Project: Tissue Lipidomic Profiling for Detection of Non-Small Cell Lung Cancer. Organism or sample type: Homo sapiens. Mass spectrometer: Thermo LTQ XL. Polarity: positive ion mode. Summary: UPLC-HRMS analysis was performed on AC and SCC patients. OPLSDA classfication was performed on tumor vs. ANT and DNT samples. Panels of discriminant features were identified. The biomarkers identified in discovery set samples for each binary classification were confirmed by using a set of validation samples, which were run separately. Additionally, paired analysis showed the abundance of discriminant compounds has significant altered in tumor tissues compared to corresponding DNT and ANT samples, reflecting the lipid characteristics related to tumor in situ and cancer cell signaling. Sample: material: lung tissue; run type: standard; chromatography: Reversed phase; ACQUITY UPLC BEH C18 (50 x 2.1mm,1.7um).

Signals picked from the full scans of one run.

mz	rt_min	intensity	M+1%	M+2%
490.446	1.07	9.2e5	-	-
460.269	1.07	5.1e5	-	-
380.337	1.07	4.2e5	-	-
480.353	1.10	4.7e5	-	-
324.290	1.14	3.5e7	22	2
402.394	1.14	2.6e7	27	4
364.282	1.14	2.2e7	23	2
446.420	1.14	4.5e6	30	-
306.279	1.14	3.5e6	-	-
342.300	1.14	2.2e6	-	-
264.269	1.14	2.0e6	-	-
380.256	1.14	1.2e6	-	-
328.321	1.14	1.0e6	21	-
294.279	1.14	5.0e5	-	-
310.274	1.14	4.0e5	-	-
358.368	1.17	6.6e7	24	3
122.081	1.17	2.9e6	-	-
312.362	1.17	2.6e6	24	-
310.311	1.17	6.6e5	24	-
490.461	1.17	4.6e5	-	-
314.342	1.27	1.8e6	23	-
376.319	1.30	4.0e6	21	-
354.337	1.30	3.8e6	24	-
344.316	1.30	1.3e6	16	-
284.331	1.30	1.3e6	22	-
399.395	1.30	1.0e6	-	-
223.063	1.30	7.3e5	-	-
392.293	1.30	6.0e5	32	-
366.298	1.30	5.4e5	-	-
554.176	1.33	7.3e6	46	32
371.101	1.33	4.4e6	28	17
270.316	1.33	2.3e6	19	-
336.326	1.33	1.9e6	26	-
582.207	1.33	1.5e6	52	32
537.149	1.33	9.3e5	50	36
519.139	1.33	5.3e5	-	-
355.070	1.33	4.3e5	-	-
495.489	1.33	4.2e5	-	-
427.303	1.37	2.7e6	23	-
374.363	1.37	1.9e6	24	-
372.347	1.37	9.1e5	-	-
428.385	1.37	4.4e5	-	-
496.421	1.43	3.9e5	-	-
228.196	1.46	5.3e7	14	1
408.309	1.46	3.1e7	25	4
431.385	1.46	1.9e7	26	4
424.282	1.46	8.3e6	24	6
227.212	1.46	5.6e6	12	-
226.180	1.46	4.0e6	13	9
271.227	1.46	4.0e6	19	-
175.148	1.46	3.8e6	12	-
122.081	1.46	3.6e6	-	-
211.169	1.46	3.6e6	15	-
417.369	1.46	2.9e6	22	-
270.243	1.46	2.6e6	18	-
445.399	1.46	2.4e6	29	-
444.380	1.46	2.1e6	-	-
209.154	1.46	1.7e6	14	-
210.185	1.46	1.6e6	15	-
229.180	1.46	1.6e6	-	-
173.133	1.46	1.2e6	19	-
406.293	1.46	1.1e6	-	-
430.364	1.46	1.1e6	-	-
191.143	1.46	8.1e5	-	-
368.316	1.46	7.2e5	25	-
208.170	1.46	6.4e5	-	-
471.416	1.46	4.3e5	-	-
791.648	1.46	4.2e5	-	-
193.159	1.50	4.2e6	15	-
445.374	1.50	8.6e5	27	-
518.457	1.50	5.3e5	-	-
256.227	1.53	1.3e6	16	-
244.191	1.60	1.0e7	14	-
250.178	1.60	7.4e6	11	-
266.173	1.60	3.3e6	14	-
221.175	1.60	2.8e6	11	-
362.303	1.60	2.2e6	23	-
198.185	1.60	1.6e6	13	-
287.222	1.60	1.4e6	-	-
163.148	1.60	1.2e6	-	-
181.159	1.60	1.2e6	-	-
236.162	1.60	9.9e5	-	-
222.183	1.60	9.3e5	-	-
220.167	1.60	8.8e5	-	-
294.168	1.60	6.9e5	-	-
793.627	1.60	6.2e5	50	-
771.646	1.60	6.0e5	57	-
245.175	1.60	5.7e5	-	-
529.531	1.60	5.0e5	-	-
214.180	1.63	4.5e5	-	-
124.087	1.80	7.2e5	-	-
316.309	1.80	5.0e5	35	-
467.457	1.87	3.2e6	35	-
489.439	1.87	1.3e6	38	-
558.437	1.87	1.1e6	39	-
628.195	1.90	7.4e6	57	38
371.101	1.90	7.0e5	35	-
223.063	1.90	4.1e5	-	-
455.334	2.01	3.3e6	25	-
442.400	2.01	1.4e6	-	-
601.492	2.01	4.2e5	39	-
160.181	2.01	3.9e5	-	-
413.266	2.18	1.5e6	21	-
391.284	2.22	1.6e6	26	-
336.326	2.22	1.4e6	20	-
436.341	2.22	6.8e5	22	-
456.441	2.22	5.3e5	-	-
381.298	2.25	8.5e5	-	-
256.227	2.25	7.8e5	-	-
571.362	2.25	4.2e5	-	-
443.268	2.25	4.1e5	-	-
621.310	2.29	2.7e6	40	-
638.337	2.29	2.4e6	41	-
643.292	2.29	2.2e6	40	-
666.368	2.29	9.1e5	-	-
428.385	2.50	5.9e5	-	-
538.145	2.57	1.7e6	50	31
521.118	2.57	1.0e6	47	28
443.394	2.68	7.3e5	-	-
495.489	2.71	2.5e6	30	-
182.985	2.71	1.6e6	-	-
517.471	2.71	1.2e6	35	-
702.213	2.82	4.1e6	68	51
955.569	2.85	4.5e5	-	-
338.342	3.02	6.8e7	24	3
675.676	3.02	1.0e7	53	11
321.315	3.02	1.2e6	23	-
360.324	3.02	9.2e5	25	-
484.472	3.13	6.4e5	-	-
566.176	3.29	6.7e5	41	25
500.467	3.33	8.7e5	40	-
585.593	3.33	4.7e5	42	-
587.512	3.39	1.7e6	41	-
547.520	3.39	1.3e6	38	-
612.163	3.49	3.5e6	56	42
552.197	3.51	9.4e5	50	27
789.669	3.56	5.3e5	59	-
670.467	3.68	9.2e5	41	-
776.232	3.72	3.9e6	74	57
796.630	3.76	4.2e5	-	-
635.572	3.80	1.2e6	49	11
556.530	3.86	5.7e5	38	-
366.373	3.94	8.6e5	24	-
512.504	4.07	6.7e6	37	7
462.147	4.07	3.8e6	38	23
445.120	4.07	1.8e6	39	24
550.520	4.11	4.5e5	34	-
640.195	4.17	9.3e5	63	37
613.624	4.19	5.1e5	44	-
528.499	4.25	5.9e6	34	7
686.182	4.29	1.1e6	59	52
626.215	4.49	6.8e5	63	40
584.561	4.49	4.2e5	31	-
607.541	4.55	4.1e5	35	-
122.081	4.60	5.5e6	-	-
850.251	4.66	1.9e6	-	-
851.251	4.66	1.6e6	74	44
698.499	4.68	6.0e5	52	-
494.566	4.80	2.0e6	36	8
466.535	4.94	1.6e6	32	-
581.562	5.00	1.9e6	44	10
584.561	5.04	1.1e6	40	9
591.546	5.23	2.1e6	40	8
536.166	5.27	5.2e7	47	30
519.139	5.27	5.7e5	54	49
182.985	5.29	4.3e5	-	-
540.535	5.33	9.4e6	38	8
760.199	5.43	4.3e5	-	-
1194.818	5.45	8.0e5	77	29
556.530	5.51	5.6e6	37	8
737.612	5.57	5.1e5	-	-
736.608	5.64	9.8e5	-	-
612.593	5.78	9.1e5	38	-
700.234	5.78	5.3e5	67	37
709.645	5.78	5.0e5	-	-
573.535	5.84	4.1e5	33	-
122.081	5.90	5.6e6	-	-
924.269	5.90	9.6e5	-	-
925.270	5.90	9.5e5	78	48
719.629	6.04	5.3e5	-	-
144.982	6.14	5.8e6	-	-
146.980	6.14	2.5e6	-	-
182.985	6.14	9.0e5	-	-
139.988	6.14	5.5e5	-	-
522.597	6.17	3.2e6	41	8
494.566	6.37	9.4e6	36	7
122.081	6.61	5.6e6	-	-
612.592	6.61	2.4e6	45	11
733.645	6.68	5.3e5	47	-
610.185	6.74	6.7e7	54	38
122.081	6.78	5.6e6	-	-
587.551	6.78	9.7e5	47	-
609.533	6.78	6.3e5	35	-
568.566	7.06	1.4e7	41	9
723.660	7.12	4.0e5	-	-
708.512	7.15	3.2e6	54	15
701.409	7.15	2.7e6	43	15
748.543	7.15	1.2e6	57	15
707.491	7.15	5.9e5	-	-
726.462	7.15	5.7e5	45	-
